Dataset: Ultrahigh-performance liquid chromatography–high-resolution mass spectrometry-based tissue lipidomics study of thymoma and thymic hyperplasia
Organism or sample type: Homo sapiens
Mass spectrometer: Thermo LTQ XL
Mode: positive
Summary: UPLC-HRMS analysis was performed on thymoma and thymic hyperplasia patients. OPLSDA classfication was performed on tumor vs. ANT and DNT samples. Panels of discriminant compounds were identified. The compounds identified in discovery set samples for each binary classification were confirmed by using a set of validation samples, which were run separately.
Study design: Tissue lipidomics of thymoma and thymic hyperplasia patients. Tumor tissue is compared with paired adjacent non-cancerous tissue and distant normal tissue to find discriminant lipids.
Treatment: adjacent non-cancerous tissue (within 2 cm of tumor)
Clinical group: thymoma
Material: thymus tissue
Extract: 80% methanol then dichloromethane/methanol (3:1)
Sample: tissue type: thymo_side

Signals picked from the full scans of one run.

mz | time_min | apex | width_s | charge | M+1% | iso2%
982.319 | 15.60 | 1.2e4 | 5 | - | - | -
981.321 | 15.60 | 1.2e4 | 5 | - | - | -
196.817 | 15.60 | 1.1e4 | 13 | - | - | -
901.765 | 15.60 | 9.5e3 | 13 | - | - | -
198.702 | 15.60 | 8.4e3 | 5 | - | - | -
648.662 | 15.60 | 8.2e3 | 7 | - | - | -
882.775 | 15.60 | 5.7e3 | 49 | - | - | -
925.786 | 15.60 | 4.4e3 | 13 | - | - | -
338.340 | 15.60 | 3.5e3 | 28 | - | - | -
102.091 | 15.61 | 5.7e4 | 154 | - | - | -
762.657 | 15.61 | 2.2e4 | 13 | 1 | 53 | -
198.705 | 15.61 | 7.9e3 | 22 | - | - | -
619.524 | 15.61 | 4.2e3 | 18 | - | - | -
632.629 | 15.61 | 4.2e3 | 6 | - | - | -
109.075 | 15.61 | 4.0e3 | 35 | - | - | -
618.251 | 15.61 | 3.2e3 | 14 | - | - | -
699.593 | 15.63 | 4.5e4 | 10 | 1 | 40 | -
744.651 | 15.63 | 3.5e4 | 9 | 1 | 42 | 9
788.673 | 15.63 | 2.7e4 | 8 | 1 | 35 | -
880.757 | 15.63 | 1.9e4 | 10 | 1 | 62 | -
790.689 | 15.63 | 1.8e4 | 12 | - | - | -
937.743 | 15.63 | 1.3e4 | 14 | - | - | -
874.746 | 15.63 | 1.3e4 | 19 | - | - | -
817.707 | 15.63 | 1.1e4 | 12 | - | - | -
103.869 | 15.63 | 1.1e4 | 7 | - | - | -
824.730 | 15.63 | 7.9e3 | 9 | 1 | 52 | -
927.702 | 15.63 | 4.7e3 | 10 | - | - | -
111.055 | 15.63 | 4.1e3 | 31 | - | - | -
966.035 | 15.63 | 3.6e3 | 8 | - | - | -
331.339 | 15.63 | 3.2e3 | 57 | - | - | -
223.075 | 15.63 | 3.2e3 | 9 | - | - | -
792.693 | 15.63 | 3.1e3 | 7 | - | - | -
978.829 | 15.65 | 1.6e4 | 13 | 1 | 74 | 22
836.730 | 15.65 | 1.2e4 | 36 | - | - | -
911.728 | 15.65 | 1.2e4 | 9 | 1 | 66 | -
100.754 | 15.65 | 7.6e3 | 6 | - | - | -
622.646 | 15.65 | 7.6e3 | 6 | - | - | -
228.149 | 15.65 | 5.5e3 | 90 | - | - | -
894.797 | 15.65 | 5.4e3 | 19 | - | - | -
989.854 | 15.65 | 5.2e3 | 17 | - | - | -
1004.848 | 15.65 | 3.1e3 | 15 | - | - | -
928.793 | 15.66 | 2.1e4 | 12 | 1 | 52 | -
900.762 | 15.66 | 1.4e4 | 15 | - | - | -
850.746 | 15.66 | 8.3e3 | 25 | - | - | -
273.493 | 15.66 | 6.8e3 | 17 | - | - | -
106.759 | 15.66 | 6.8e3 | 6 | - | - | -
830.660 | 15.66 | 6.5e3 | 8 | 1 | 78 | -
953.717 | 15.66 | 5.1e3 | 7 | 1 | 54 | -
128.070 | 15.66 | 4.6e3 | 86 | - | - | -
240.180 | 15.66 | 3.8e3 | 37 | - | - | -
864.763 | 15.68 | 3.5e4 | 15 | 1 | 53 | 13
103.645 | 15.68 | 1.4e4 | 7 | - | - | -
895.733 | 15.68 | 1.1e4 | 10 | - | - | -
938.746 | 15.68 | 7.3e3 | 13 | - | - | -
838.747 | 15.68 | 6.5e3 | 42 | 1 | 62 | -
947.832 | 15.68 | 4.8e3 | 9 | - | - | -
797.702 | 15.68 | 4.0e3 | 13 | - | - | -
191.085 | 15.68 | 3.9e3 | 48 | - | - | -
196.154 | 15.68 | 3.2e3 | 13 | - | - | -
814.688 | 15.70 | 1.1e4 | 12 | - | - | -
698.626 | 15.70 | 6.9e3 | 17 | 1 | 62 | -
725.645 | 15.70 | 5.4e3 | 17 | - | - | -
882.755 | 15.70 | 4.0e3 | 17 | - | - | -
995.863 | 15.70 | 3.5e3 | 9 | - | - | -
863.750 | 15.71 | 2.0e4 | 21 | - | - | -
986.833 | 15.71 | 1.2e4 | 16 | 1 | 66 | -
922.751 | 15.71 | 7.4e3 | 10 | - | - | -
855.740 | 15.71 | 6.5e3 | 9 | 1 | 73 | -
842.721 | 15.71 | 5.7e3 | 8 | - | - | -
851.750 | 15.71 | 5.0e3 | 48 | - | - | -
176.106 | 15.71 | 4.1e3 | 9 | - | - | -
850.295 | 15.71 | 3.8e3 | 10 | - | - | -
268.076 | 15.71 | 3.3e3 | 40 | - | - | -
239.148 | 15.71 | 3.3e3 | 23 | - | - | -
962.834 | 15.73 | 4.0e4 | 16 | - | - | -
920.814 | 15.73 | 2.0e4 | 10 | - | - | -
760.859 | 15.73 | 4.9e3 | 13 | - | - | -
494.563 | 15.73 | 4.0e3 | 17 | - | - | -
818.587 | 15.73 | 3.4e3 | 16 | - | - | -
871.734 | 15.75 | 1.2e4 | 14 | 1 | 63 | -
664.657 | 15.75 | 9.9e3 | 10 | - | - | -
104.982 | 15.75 | 8.8e3 | 8 | - | - | -
198.706 | 15.75 | 6.1e3 | 21 | - | - | -
879.782 | 15.75 | 5.8e3 | 35 | - | - | -
1022.892 | 15.75 | 5.7e3 | 11 | - | - | -
867.701 | 15.75 | 4.9e3 | 15 | 1 | 43 | -
652.657 | 15.75 | 4.2e3 | 18 | - | - | -
761.864 | 15.75 | 4.0e3 | 11 | - | - | -
101.868 | 15.77 | 3.8e4 | 13 | - | - | -
724.642 | 15.77 | 1.5e4 | 14 | - | - | -
894.772 | 15.77 | 7.3e3 | 9 | 1 | 62 | -
994.860 | 15.77 | 4.9e3 | 13 | - | - | -
872.765 | 15.77 | 3.6e3 | 13 | - | - | -
898.780 | 15.77 | 3.4e3 | 9 | - | - | -
893.718 | 15.78 | 1.7e4 | 14 | 1 | 59 | -
750.657 | 15.78 | 1.5e4 | 16 | 1 | 49 | -
970.840 | 15.78 | 1.3e4 | 15 | - | - | -
897.752 | 15.78 | 1.2e4 | 18 | 1 | 77 | -
948.818 | 15.78 | 9.9e3 | 17 | 1 | 70 | -
868.739 | 15.78 | 5.3e3 | 11 | - | - | -
923.807 | 15.78 | 4.7e3 | 7 | - | - | -
777.677 | 15.78 | 4.3e3 | 17 | - | - | -
236.112 | 15.78 | 4.3e3 | 32 | - | - | -
172.096 | 15.78 | 3.7e3 | 33 | - | - | -
964.795 | 15.78 | 3.7e3 | 18 | - | - | -
846.721 | 15.78 | 3.4e3 | 10 | - | - | -
370.294 | 15.78 | 3.1e3 | 15 | - | - | -
150.112 | 15.80 | 3.5e3 | 66 | - | - | -
665.660 | 15.80 | 3.2e3 | 9 | - | - | -
359.009 | 15.80 | 3.1e3 | 21 | - | - | -
104.758 | 15.82 | 2.4e4 | 12 | - | - | -
196.813 | 15.82 | 1.0e4 | 13 | - | - | -
974.833 | 15.82 | 6.3e3 | 18 | 1 | 67 | -
840.704 | 15.82 | 5.6e3 | 13 | - | - | -
919.733 | 15.83 | 1.7e4 | 12 | 1 | 70 | -
104.870 | 15.83 | 1.2e4 | 10 | - | - | -
101.644 | 15.85 | 1.9e4 | 11 | - | - | -
948.339 | 15.85 | 1.8e4 | 10 | 1 | 88 | 55
892.737 | 15.85 | 1.7e4 | 7 | - | - | -
968.824 | 15.85 | 1.2e4 | 18 | - | - | -
102.369 | 15.85 | 7.8e3 | 4 | - | - | -
935.706 | 15.85 | 7.3e3 | 13 | 1 | 68 | -
272.937 | 15.85 | 6.6e3 | 20 | - | - | -
915.809 | 15.85 | 4.8e3 | 7 | - | - | -
873.739 | 15.85 | 4.3e3 | 7 | - | - | -
429.350 | 15.85 | 4.1e3 | 9 | - | - | -
909.693 | 15.85 | 3.9e3 | 10 | 1 | 59 | -
102.258 | 15.87 | 1.4e4 | 4 | - | - | -
937.822 | 15.87 | 1.3e4 | 22 | - | - | -
925.303 | 15.87 | 8.7e3 | 10 | 1 | 32 | -
101.755 | 15.87 | 8.0e3 | 9 | - | - | -
186.148 | 15.87 | 5.3e3 | 14 | - | - | -
917.827 | 15.87 | 4.1e3 | 7 | - | - | -
841.708 | 15.87 | 3.5e3 | 11 | - | - | -
776.673 | 15.88 | 1.0e4 | 20 | - | - | -
878.778 | 15.88 | 8.9e3 | 32 | - | - | -
920.765 | 15.88 | 7.6e3 | 11 | - | - | -
694.669 | 15.88 | 3.4e3 | 6 | - | - | -
636.663 | 15.88 | 3.1e3 | 8 | - | - | -
172.152 | 15.88 | 3.0e3 | 63 | - | - | -
117.368 | 15.90 | 7.0e4 | 5 | - | - | -
117.479 | 15.90 | 4.1e4 | 5 | - | - | -
904.794 | 15.90 | 2.4e4 | 19 | 1 | 59 | -
909.792 | 15.90 | 1.6e4 | 12 | 1 | 34 | -
1105.303 | 15.90 | 1.2e4 | 5 | 1 | 84 | 73
1056.243 | 15.90 | 6.1e3 | 4 | - | - | -
1096.319 | 15.90 | 5.8e3 | 5 | 1 | 87 | 61
198.704 | 15.90 | 5.7e3 | 17 | - | - | -
685.201 | 15.90 | 4.2e3 | 50 | - | - | -
224.956 | 15.90 | 3.0e3 | 17 | - | - | -
712.643 | 15.92 | 4.9e4 | 9 | 1 | 42 | 9
866.779 | 15.92 | 1.5e4 | 17 | 1 | 50 | 16
743.615 | 15.92 | 6.0e3 | 13 | - | - | -
158.117 | 15.92 | 3.7e3 | 17 | - | - | -
740.674 | 15.93 | 3.4e4 | 10 | 1 | 48 | -
931.812 | 15.93 | 1.7e4 | 12 | - | - | -
969.827 | 15.93 | 8.3e3 | 20 | - | - | -
378.999 | 15.93 | 7.9e3 | 56 | - | - | -
964.842 | 15.93 | 7.4e3 | 13 | - | - | -
938.826 | 15.93 | 6.5e3 | 11 | - | - | -
768.694 | 15.93 | 5.8e3 | 11 | - | - | -
956.824 | 15.93 | 5.6e3 | 20 | 1 | 81 | -
125.070 | 15.93 | 4.3e3 | 59 | - | - | -
939.755 | 15.93 | 4.0e3 | 13 | - | - | -
696.648 | 15.93 | 3.3e3 | 25 | - | - | -
936.820 | 15.95 | 3.1e4 | 12 | - | - | -
802.688 | 15.95 | 7.8e3 | 15 | 1 | 77 | -
139.122 | 15.95 | 6.2e3 | 25 | - | - | -
757.630 | 15.95 | 5.4e3 | 29 | - | - | -
913.742 | 15.95 | 4.5e3 | 7 | - | - | -
464.371 | 15.95 | 4.4e3 | 77 | - | - | -
869.725 | 15.95 | 3.9e3 | 9 | - | - | -
630.616 | 15.95 | 3.6e3 | 15 | - | - | -
316.963 | 15.95 | 3.1e3 | 19 | - | - | -
894.809 | 15.97 | 1.4e4 | 28 | - | - | -
769.628 | 15.97 | 6.1e3 | 8 | 1 | 60 | -
795.644 | 15.97 | 3.7e3 | 12 | - | - | -
963.838 | 15.98 | 2.5e4 | 10 | - | - | -
930.808 | 15.98 | 2.5e4 | 16 | - | - | -
820.725 | 15.98 | 1.1e4 | 12 | - | - | -
136.061 | 15.98 | 1.0e4 | 81 | - | - | -
416.372 | 15.98 | 3.7e3 | 71 | - | - | -
338.341 | 15.98 | 3.7e3 | 34 | - | - | -
866.722 | 15.98 | 3.7e3 | 17 | 1 | 77 | 97
240.180 | 15.98 | 3.4e3 | 51 | - | - | -
990.866 | 15.98 | 3.3e3 | 9 | - | - | -
966.020 | 15.98 | 3.2e3 | 20 | - | - | -
352.247 | 16.00 | 3.7e3 | 55 | - | - | -
429.345 | 16.00 | 3.6e3 | 14 | - | - | -
114.054 | 16.00 | 3.2e3 | 26 | - | - | -
946.840 | 16.02 | 6.8e4 | 14 | 1 | 65 | -
727.661 | 16.03 | 8.0e3 | 12 | - | - | -
102.203 | 16.03 | 6.5e3 | 7 | - | - | -
880.794 | 16.03 | 5.3e3 | 19 | - | - | -
821.660 | 16.03 | 4.4e3 | 8 | 1 | 63 | -
852.763 | 16.03 | 3.7e3 | 46 | - | - | -
102.092 | 16.05 | 1.7e4 | 8 | - | - | -
972.856 | 16.05 | 8.4e3 | 20 | 1 | 68 | -
896.734 | 16.05 | 7.9e3 | 7 | - | - | -
923.765 | 16.05 | 4.9e3 | 13 | 1 | 79 | -
